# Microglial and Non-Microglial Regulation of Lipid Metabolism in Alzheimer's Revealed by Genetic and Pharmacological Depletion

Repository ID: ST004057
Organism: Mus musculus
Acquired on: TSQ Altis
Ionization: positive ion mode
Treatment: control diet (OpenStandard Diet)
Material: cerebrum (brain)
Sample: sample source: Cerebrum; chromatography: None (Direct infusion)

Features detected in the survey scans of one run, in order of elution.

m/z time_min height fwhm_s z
658.7 0.94 8.9e5 4 -
657.7 0.94 4.4e5 257 -
947.0 0.94 3.6e5 261 -
576.5 0.94 2.6e5 16 -
691.1 0.94 2.6e5 4 -
714.6 0.94 2.2e5 277 -
982.1 0.94 2.2e5 260 -
731.6 0.95 7.5e5 293 -
749.1 0.95 4.1e5 248 -
661.7 0.95 2.7e5 245 -
634.6 0.95 2.6e5 276 -
986.6 0.95 2.4e5 252 -
636.4 0.95 2.3e5 247 -
875.3 0.97 4.0e5 252 -
828.2 0.97 3.1e5 249 -
655.4 0.97 2.8e5 262 -
655.8 0.97 2.4e5 247 -
975.4 0.97 2.3e5 264 1
983.2 0.97 2.3e5 248 -
721.2 0.97 2.2e5 252 -
873.7 0.99 5.7e5 249 1
572.5 0.99 2.7e5 7 -
543.4 0.99 2.7e5 7 -
847.0 0.99 2.2e5 250 -
877.6 1.00 2.7e5 290 -
642.5 1.00 2.5e5 269 -
892.4 1.00 2.3e5 251 -
878.0 1.00 2.1e5 263 -
951.4 5.02 3.5e5 251 -
733.3 5.02 2.9e5 248 -
856.2 5.02 2.3e5 249 -
996.7 5.02 2.3e5 253 -
980.2 5.02 2.1e5 261 -
921.3 5.02 2.1e5 265 -
924.7 5.04 4.1e5 247 -
923.7 5.04 3.5e5 247 -
942.2 5.04 2.6e5 249 -
882.7 5.04 2.4e5 300 -
866.1 5.04 2.3e5 251 -
949.1 5.04 2.2e5 256 -
885.2 5.04 2.2e5 247 -
864.5 5.05 6.4e5 246 -
925.5 5.05 3.9e5 249 -
946.4 5.05 3.4e5 253 -
978.0 5.05 2.2e5 268 1
689.6 5.06 6.6e5 6 -
884.7 5.06 6.2e5 254 -
988.4 5.06 3.8e5 3 -
728.7 5.06 2.6e5 252 -
910.1 5.06 2.4e5 253 -
890.2 5.06 2.3e5 9 -
917.3 5.06 2.2e5 13 -
913.0 5.08 2.6e5 252 -
903.1 5.08 2.6e5 12 -
983.4 5.08 2.5e5 11 -
730.5 5.09 7.8e5 308 -
870.7 5.09 6.2e5 3 1
971.0 5.09 4.3e5 248 1
901.4 5.09 2.3e5 6 -
940.2 5.09 2.1e5 261 -
925.9 5.10 3.2e5 270 -
665.5 5.10 3.0e5 257 -
861.7 5.10 2.4e5 9 -
964.1 5.10 2.3e5 259 -
973.7 5.10 2.1e5 262 -
955.9 5.12 5.1e5 6 -
609.0 5.12 2.1e5 10 -
651.6 5.13 6.2e5 6 -
927.4 5.13 4.4e5 6 -
674.2 5.13 4.1e5 255 -
992.1 5.13 2.8e5 57 -
996.3 5.13 2.4e5 265 1
952.7 5.13 2.2e5 253 -
984.8 5.13 2.2e5 262 -
959.0 5.13 2.2e5 11 -
638.9 5.14 4.3e5 3 -
977.5 5.14 4.2e5 3 -
826.8 5.14 3.4e5 10 -
727.4 5.14 2.6e5 296 -
887.5 5.14 2.6e5 18 -
990.0 5.14 2.5e5 258 -
951.8 5.14 2.3e5 251 -
963.5 5.14 2.3e5 14 -
984.2 5.14 2.2e5 14 -
964.8 5.14 2.2e5 272 -
779.6 5.16 1.5e6 11 -
851.7 5.16 3.8e5 266 -
663.1 5.16 3.6e5 4 -
711.5 5.16 3.5e5 320 -
988.1 5.16 3.4e5 264 -
729.6 5.16 3.0e5 270 -
981.0 5.17 2.8e5 8 -
981.9 5.17 2.8e5 10 -
943.8 5.17 2.8e5 251 -
986.9 5.17 2.4e5 14 -
893.3 5.17 2.2e5 10 -
880.3 5.17 2.2e5 23 -
709.2 5.17 2.1e5 7 -
698.9 5.18 2.8e5 2 -
919.0 5.18 2.7e5 289 -
920.0 5.18 2.6e5 18 -
979.6 5.18 2.4e5 273 -
716.2 5.20 2.5e5 6 -
985.7 5.21 2.8e5 259 -
942.7 5.21 2.6e5 292 -
998.6 5.21 2.4e5 10 -
902.3 5.21 2.3e5 18 -
870.0 5.22 6.1e5 3 -
659.2 5.22 4.1e5 5 -
747.8 5.22 3.8e5 10 -
885.3 5.22 2.9e5 7 -
946.1 5.22 2.1e5 6 -
867.5 5.24 2.4e5 9 -
875.7 5.25 3.6e5 10 -
826.2 5.25 2.8e5 13 -
875.1 5.25 2.1e5 8 -
961.1 5.26 4.0e5 5 -
663.5 5.26 3.9e5 8 -
961.7 5.26 3.7e5 11 -
704.3 5.26 2.6e5 10 -
827.8 5.28 8.1e5 5 -
689.8 5.28 2.6e5 6 -
869.4 5.29 4.6e5 3 -
687.3 5.29 4.2e5 10 -
868.7 5.29 3.4e5 10 -
969.0 5.29 3.4e5 16 -
684.8 5.29 3.1e5 17 -
888.4 5.29 2.6e5 16 -
657.8 5.29 2.2e5 16 -
727.8 5.30 3.9e5 4 1
952.2 5.30 3.7e5 5 1
877.0 5.30 2.7e5 22 -
951.6 5.30 2.6e5 9 -
892.7 5.30 2.4e5 6 -
985.2 5.30 2.3e5 31 -
938.1 5.30 2.3e5 18 -
968.0 5.30 2.2e5 20 -
971.3 5.30 2.1e5 16 -
974.8 5.32 4.0e5 5 -
974.0 5.32 3.2e5 8 1
894.8 5.32 2.9e5 9 -
921.5 5.32 2.6e5 9 -
713.6 5.32 2.6e5 20 -
945.7 5.32 2.5e5 303 -
719.8 5.32 2.5e5 10 -
638.4 5.32 2.3e5 2 -
910.7 5.32 2.3e5 21 -
778.6 5.33 1.0e6 278 1
676.0 5.33 3.9e5 6 -
941.3 5.33 3.1e5 16 -
923.4 5.33 2.1e5 18 -
854.6 5.34 1.1e6 3 -
932.2 5.34 5.1e5 3 1
853.6 5.34 4.9e5 17 -
638.8 5.34 2.4e5 10 -
627.1 5.34 2.3e5 11 -
931.3 5.34 2.2e5 271 -
949.5 5.34 2.1e5 295 -
929.8 5.37 4.4e5 6 1
703.4 5.37 3.9e5 6 -
708.8 5.37 3.0e5 9 -
894.0 5.37 2.6e5 13 -
912.1 5.37 2.6e5 18 -
984.4 5.37 2.4e5 23 1
723.7 5.38 7.6e5 8 -
972.2 5.38 2.6e5 3 -
917.7 5.38 2.6e5 38 -
883.4 5.38 2.5e5 11 -
919.6 5.38 2.2e5 287 -
893.1 5.38 2.1e5 10 -
907.9 5.40 2.1e5 269 -
822.7 5.41 1.0e6 3 -
856.4 5.41 2.5e5 9 -
965.7 5.41 2.4e5 289 -
613.2 5.41 2.3e5 6 -
895.7 5.42 2.2e5 13 -
619.6 5.44 4.2e5 6 -
966.1 5.44 2.6e5 27 -
855.6 5.45 6.7e5 15 -
858.3 5.45 2.5e5 13 -
824.1 5.45 2.4e5 14 -
879.0 5.45 2.1e5 5 -
864.7 5.46 4.9e5 6 1
993.7 5.46 4.6e5 4 -
830.3 5.46 3.6e5 8 -
993.1 5.46 2.8e5 14 -
951.2 5.46 2.2e5 23 -
612.6 5.46 2.2e5 10 -
940.5 5.48 3.4e5 22 -
939.8 5.48 3.3e5 22 -
719.7 5.48 3.1e5 8 -
942.1 5.48 2.7e5 12 -
954.6 5.48 2.3e5 8 -
892.1 5.48 2.2e5 16 -
648.9 5.49 3.4e5 3 -
960.0 5.49 2.5e5 32 -
997.3 5.49 2.5e5 7 -
878.0 5.49 2.4e5 18 -
918.7 5.49 2.3e5 33 -
846.8 5.50 7.9e5 5 -
